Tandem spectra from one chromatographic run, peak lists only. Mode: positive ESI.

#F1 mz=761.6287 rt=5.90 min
    184.073   234
    703.577   999
    761.626   172

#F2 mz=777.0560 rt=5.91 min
    146.984   21
    184.073   233
    542.483   112
    542.506   43
    645.486   180
    646.473   21
    666.472   75
    666.494   150
    667.489   33
    703.568   33
    725.559   999
    726.547   106
    726.577   44
    756.554   30
    757.547   25
    763.048   30
    768.559   63
    769.480   207
    769.555   20
    774.044   20
    777.045   150

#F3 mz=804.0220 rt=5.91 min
    146.982   66
    184.074   237
    599.503   154
    621.486   782
    745.479   999
    782.572   204
    783.573   244
    784.576   109
    801.980   28

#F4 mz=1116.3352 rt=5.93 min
    542.484   85
    666.468   67
    666.494   141
    704.563   27
    706.529   37
    725.559   999
    726.538   68
    726.561   145
    744.534   49
    745.460   25
    782.563   91
    783.592   25
    804.530   32
    804.553   197
    804.604   36
    805.553   72
    806.568   23
    1116.339   945

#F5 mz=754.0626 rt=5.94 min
    184.073   457
    503.339   24
    542.492   164
    621.494   130
    621.518   24
    666.481   207
    666.517   52
    667.482   41
    703.573   727
    704.573   87
    706.541   33
    706.567   25
    707.536   59
    707.563   29
    725.558   999
    726.559   183
    728.532   29
    744.567   24
    745.472   90
    745.500   51
    746.542   28
    754.067   174

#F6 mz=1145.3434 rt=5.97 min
    184.072   87
    703.577   170
    704.589   74
    719.462   76
    725.549   208
    726.558   105
    728.517   59
    728.545   64
    729.539   68
    744.557   85
    756.558   905
    757.562   147
    766.533   101
    767.533   61
    778.541   999
    779.545   262
    780.550   56
    782.565   70
    782.593   99
    783.580   155
    804.552   260
    805.569   192

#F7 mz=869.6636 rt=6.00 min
    184.074   82
    782.569   999
    809.576   21
    811.601   43
    869.658   123

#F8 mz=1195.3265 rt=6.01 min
    720.467   29
    745.479   25
    751.567   25
    751.582   16
    752.560   20
    752.602   16
    778.528   141
    779.536   77
    780.536   35
    798.586   17
    802.550   17
    803.525   17
    804.555   290
    804.590   23
    805.555   161
    806.569   47
    828.533   39
    828.573   42
    829.547   53
    829.586   17
    830.559   33
    1195.326   999

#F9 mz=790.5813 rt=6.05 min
    184.073   178
    369.352   190
    404.389   78
    649.509   26
    732.554   769
    790.579   999

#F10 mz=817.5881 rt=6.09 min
    184.073   170
    645.484   124
    769.479   163
    770.479   31
    806.571   999
    807.573   215
    817.585   495

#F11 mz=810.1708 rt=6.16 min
    125.000   29
    184.073   999
    185.076   366
    186.078   262
    187.081   46
    806.569   37
    807.570   49
    808.000   37

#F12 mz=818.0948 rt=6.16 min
    184.073   255
    645.484   131
    646.489   96
    769.473   180
    770.481   132
    771.492   21
    806.571   999
    807.573   959
    808.569   172
    809.585   21

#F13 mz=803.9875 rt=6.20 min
    146.981   38
    184.073   377
    185.077   36
    489.240   21
    599.505   90
    621.486   908
    745.478   999
    758.570   309
    759.579   31
    782.566   560
    783.570   603
    784.578   209
    801.989   29

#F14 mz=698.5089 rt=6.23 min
    119.086   174
    413.329   23
    681.473   999
    698.504   509

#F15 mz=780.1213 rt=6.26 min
    146.982   77
    184.073   356
    185.077   45
    575.503   171
    597.484   679
    721.479   888
    758.567   636
    759.570   999
    760.575   566
    761.581   43

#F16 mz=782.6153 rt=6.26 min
    86.098   44
    125.000   96
    184.073   999
    184.857   62
    184.962   60
    185.066   36
    185.168   50
    478.328   28
    496.340   84
    526.328   39
    599.501   28
    780.075   211

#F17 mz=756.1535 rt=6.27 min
    184.073   999
    185.073   102
    615.505   29
    615.539   137
    754.167   48

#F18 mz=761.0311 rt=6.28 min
    86.097   24
    125.000   59
    184.073   999
    185.076   452
    186.077   238
    758.152   43

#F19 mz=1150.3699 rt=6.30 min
    184.073   135
    185.075   23
    722.467   22
    723.490   21
    758.568   999
    759.573   891
    760.574   350
    761.586   44
    780.546   98
    780.576   32
    781.559   232
    782.569   517
    783.573   407
    784.581   229

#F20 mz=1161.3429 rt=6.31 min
    184.071   138
    597.476   39
    721.473   87
    722.478   72
    747.504   22
    758.568   860
    759.573   509
    760.569   104
    780.550   999
    781.557   721
    782.569   722
    783.574   247
    784.583   189
    804.551   343
    805.558   344
    806.561   344
    807.568   53
    1161.346   792

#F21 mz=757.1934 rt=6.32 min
    184.072   999
    185.078   145
    186.075   47
    616.514   27
    616.543   91
    628.930   55
    755.135   27

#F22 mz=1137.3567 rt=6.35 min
    184.072   69
    758.572   999
    759.585   103
    784.589   124
    784.619   27
    808.590   44
    1137.347   37

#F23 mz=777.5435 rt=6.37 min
    124.995   86
    184.070   787
    184.085   104
    339.295   248
    341.315   237
    478.338   421
    502.333   431
    564.498   91
    575.507   231
    582.547   93
    608.513   79
    623.498   336
    624.510   96
    710.469   154
    746.563   508
    746.584   158
    747.568   999
    768.544   302
    769.526   267
    769.561   462
    770.554   391
    775.055   107

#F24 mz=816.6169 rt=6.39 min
    184.073   152
    758.571   999
    784.587   33
    808.589   139

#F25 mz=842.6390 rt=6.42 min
    184.073   124
    784.585   999
    842.630   511

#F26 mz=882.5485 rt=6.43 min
    605.550   999
    822.533   32
    865.580   152
    882.561   963

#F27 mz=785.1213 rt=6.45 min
    86.097   27
    125.000   71
    184.073   999
    185.075   244
    782.085   20
    783.084   80

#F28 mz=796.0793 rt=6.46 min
    124.999   20
    184.073   999
    623.501   66
    624.505   45
    747.493   89
    748.496   68
    784.586   729
    785.589   645
    786.593   41
    794.047   34
    796.080   150

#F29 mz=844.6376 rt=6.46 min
    184.074   94
    185.076   24
    785.585   131
    786.593   999
    806.568   27
    844.634   455

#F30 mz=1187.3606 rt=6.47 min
    184.072   50
    747.497   77
    772.584   89
    773.578   21
    784.584   815
    785.587   129
    806.568   999
    807.567   147
    808.574   30
    831.559   21
    1187.356   314

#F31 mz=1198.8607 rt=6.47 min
    747.501   70
    748.497   39
    759.561   23
    782.574   23
    784.588   240
    785.591   48
    792.589   31
    796.595   22
    806.567   999
    807.572   433
    808.590   173
    809.578   22
    830.561   89
    1198.857   901

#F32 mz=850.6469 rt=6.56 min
    184.073   103
    735.566   45
    790.500   41
    792.589   999
    850.637   517

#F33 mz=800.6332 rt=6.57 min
    184.073   323
    185.077   85
    186.077   42
    337.271   22
    589.554   52
    623.497   20
    659.574   50
    740.561   26
    742.577   999
    747.476   24
    747.503   21
    768.588   24
    772.582   140
    773.597   134
    794.573   148
    795.571   34
    798.028   26
    798.586   27

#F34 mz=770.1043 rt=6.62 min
    125.000   33
    184.073   999
    185.076   222
    186.078   65
    581.537   20
    727.467   72
    756.553   36
    768.134   28

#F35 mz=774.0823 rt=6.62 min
    125.000   34
    184.074   999
    185.076   209
    186.078   41
    756.549   22

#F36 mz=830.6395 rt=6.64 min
    184.074   106
    647.506   29
    771.499   37
    772.586   999

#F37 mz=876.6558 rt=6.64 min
    184.073   108
    760.600   22
    761.583   113
    794.569   146
    818.606   999
    876.655   221

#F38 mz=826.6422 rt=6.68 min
    184.072   202
    186.078   26
    766.591   158
    766.630   36
    768.592   999

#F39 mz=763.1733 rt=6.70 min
    124.999   40
    184.073   999
    185.076   398
    186.078   250
    187.080   26
    761.159   34

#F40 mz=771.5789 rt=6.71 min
    184.073   386
    185.076   40
    577.517   30
    599.496   101
    723.492   141
    724.497   23
    760.585   999
    761.589   191

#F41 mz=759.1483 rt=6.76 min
    124.999   24
    184.073   999
    185.076   143

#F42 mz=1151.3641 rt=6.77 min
    184.072   90
    577.516   23
    723.502   34
    724.518   26
    735.503   34
    760.521   26
    760.589   930
    761.593   298
    782.574   999
    783.568   231
    786.594   27
    834.629   28
    835.596   46
    856.571   46
    1136.436   32
    1151.348   89
    1151.379   154

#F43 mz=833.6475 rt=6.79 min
    146.981   42
    184.073   515
    628.537   71
    649.518   187
    650.521   788
    673.518   87
    773.514   166
    774.515   999
    797.509   98
    808.582   99
    809.584   123
    810.598   749
    811.608   148
    830.926   42

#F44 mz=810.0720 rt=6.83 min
    86.097   40
    124.999   103
    166.062   21
    184.072   999
    184.856   32
    184.962   62
    185.168   36
    506.361   29
    524.371   88
    526.329   38
    627.531   26
    786.600   32
    808.017   236

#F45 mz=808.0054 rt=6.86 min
    146.981   23
    184.073   385
    185.076   39
    603.538   54
    625.515   256
    749.506   343
    786.604   804
    787.606   999
    788.607   334

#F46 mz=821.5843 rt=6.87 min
    184.073   402
    185.076   21
    194.057   75
    526.320   22
    628.545   44
    649.520   125
    773.514   158
    774.524   52
    786.587   25
    808.580   45
    809.591   32
    810.600   999
    811.601   176
    812.574   25
    812.614   22
    813.604   37
    814.627   30
    819.002   21

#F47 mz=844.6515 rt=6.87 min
    184.073   102
    786.604   999
    844.653   251

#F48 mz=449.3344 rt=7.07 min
    59.063   999
    407.376   545

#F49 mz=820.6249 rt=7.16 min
    184.074   192
    762.604   999
    820.629   943

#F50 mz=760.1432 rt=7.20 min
    184.073   999
    185.076   106
    742.629   29

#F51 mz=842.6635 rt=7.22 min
    184.073   70
    185.075   9
    662.606   47
    680.620   116
    782.630   14
    783.509   11
    783.537   18
    784.581   20
    786.605   203
    825.455   11
    839.947   5
    842.656   999

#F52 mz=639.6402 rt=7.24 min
    88.112   245
    264.270   61
    282.277   15
    510.198   8
    516.518   36
    534.528   185
    552.543   48
    565.231   13
    566.336   13
    622.290   42
    622.319   118
    622.420   9
    639.637   999

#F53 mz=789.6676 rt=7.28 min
    86.097   35
    125.000   80
    184.073   999
    184.962   45
    185.076   410
    524.374   38
    525.374   54
    606.554   30
    787.105   237

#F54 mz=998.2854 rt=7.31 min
    223.059   7
    266.996   7
    281.051   41
    341.022   37
    355.070   126
    371.103   140
    429.087   91
    445.122   104
    503.103   58
    519.146   12
    579.535   199
    593.150   6
    651.134   8
    657.634   6
    720.558   277
    725.171   11
    788.622   10
    810.596   45
    963.248   100
    998.289   999

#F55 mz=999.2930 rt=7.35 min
    281.047   37
    341.014   45
    355.069   105
    356.075   37
    371.100   99
    372.099   59
    429.087   72
    430.087   39
    445.123   48
    446.128   29
    503.106   66
    504.104   44
    579.527   34
    580.545   80
    720.566   34
    721.546   52
    721.567   65
    810.556   37
    811.608   70
    833.659   36
    912.654   74
    999.295   999

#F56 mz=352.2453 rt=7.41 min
    74.098   999
    86.098   33
    279.092   49
    294.179   20
    317.253   31
    335.237   21
    352.248   487

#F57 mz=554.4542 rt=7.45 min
    135.114   21
    147.117   22
    161.131   25
    175.146   21
    265.272   44
    273.260   37
    282.284   22
    369.353   999
    536.533   145
    537.428   66
    537.538   40
    554.460   300

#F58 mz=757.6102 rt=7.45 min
    184.073   20
    264.268   125
    265.271   84
    559.562   93
    576.573   66
    577.575   399
    595.582   58
    615.567   25
    616.573   338
    739.628   999

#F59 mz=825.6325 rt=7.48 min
    184.073   705
    185.076   73
    642.564   41
    653.550   66
    766.551   123
    777.544   103
    814.630   999
    815.640   192

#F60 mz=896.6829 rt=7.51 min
    184.073   66
    836.610   66
    838.634   999
    896.672   352

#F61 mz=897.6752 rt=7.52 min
    184.074   60
    778.533   24
    810.603   128
    814.622   29
    837.617   77
    838.648   41
    839.636   999

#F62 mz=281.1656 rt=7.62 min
    121.028   40
    122.031   30
    123.031   22
    149.023   583
    150.026   713
    151.028   999
    205.088   41
    206.089   84
    207.092   165
    281.167   246

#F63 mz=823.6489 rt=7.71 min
    184.073   96
    185.076   12
    626.583   13
    640.584   7
    652.608   8
    653.620   7
    654.606   6
    750.581   22
    751.561   14
    751.599   17
    752.599   8
    764.572   10
    776.597   29
    777.604   28
    778.608   18
    778.630   7
    809.655   102
    810.660   145
    811.620   10
    811.670   61
    812.626   8
    823.647   999

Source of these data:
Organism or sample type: Mus musculus
Study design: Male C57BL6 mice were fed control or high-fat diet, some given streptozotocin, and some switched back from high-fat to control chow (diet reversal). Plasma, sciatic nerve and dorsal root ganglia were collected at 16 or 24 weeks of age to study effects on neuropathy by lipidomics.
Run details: material: plasma; strain: C57BL/6; treatment: high-fat diet; time: 16 weeks of age
Data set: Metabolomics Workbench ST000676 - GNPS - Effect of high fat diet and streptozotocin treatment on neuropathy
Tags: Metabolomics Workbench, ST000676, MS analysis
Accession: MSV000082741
